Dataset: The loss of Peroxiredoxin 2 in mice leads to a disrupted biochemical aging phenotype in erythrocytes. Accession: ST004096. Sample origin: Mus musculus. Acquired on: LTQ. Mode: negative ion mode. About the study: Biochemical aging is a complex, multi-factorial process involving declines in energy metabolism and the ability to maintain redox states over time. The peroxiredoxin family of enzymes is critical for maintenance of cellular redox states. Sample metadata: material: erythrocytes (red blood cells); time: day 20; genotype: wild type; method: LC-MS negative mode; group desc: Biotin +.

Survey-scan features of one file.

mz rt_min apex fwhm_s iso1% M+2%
808.7 5.62 6.4e4 5 - -
664.2 5.62 5.7e4 3 - -
739.5 5.62 3.3e4 2 59 -
764.6 5.62 3.1e4 2 72 -
651.1 5.62 2.4e4 2 34 -
573.4 5.62 2.1e4 3 - -
314.7 5.62 2.1e4 2 - -
443.6 5.62 1.7e4 3 - -
377.5 5.62 1.7e4 1 - -
430.5 5.62 1.6e4 4 - -
502.4 5.62 1.5e4 3 - -
722.4 5.62 1.5e4 3 - -
500.4 5.63 9.1e4 1 - -
856.9 5.63 1.8e4 4 - -
601.1 5.64 5.8e4 3 - -
469.3 5.64 3.0e4 2 46 -
476.3 5.64 1.9e4 3 - -
415.3 5.64 1.8e4 2 - -
468.5 5.64 1.7e4 4 - -
209.2 5.64 1.5e4 12 - -
603.2 5.64 5.8e4 2 60 -
821.2 5.64 1.9e4 8 - -
259.0 5.64 1.6e4 13 - -
283.3 5.65 6.7e6 2 17 2
566.9 5.65 3.8e5 2 - -
328.9 5.65 1.6e5 2 21 -
566.0 5.65 3.5e4 2 - -
325.4 5.65 2.0e4 4 - -
768.7 5.65 1.6e4 2 - -
615.2 5.65 1.5e4 2 - -
447.5 5.65 2.4e4 39 - -
808.1 5.67 5.6e4 6 - -
738.5 5.67 3.2e4 10 - -
372.7 5.67 2.1e4 6 - -
349.3 5.67 1.6e4 2 - -
407.5 5.67 1.5e4 5 - -
875.6 5.68 2.9e4 39 - -
441.6 5.68 1.7e4 4 - -
309.4 5.69 1.5e4 3 - -
496.8 5.70 6.0e4 3 46 -
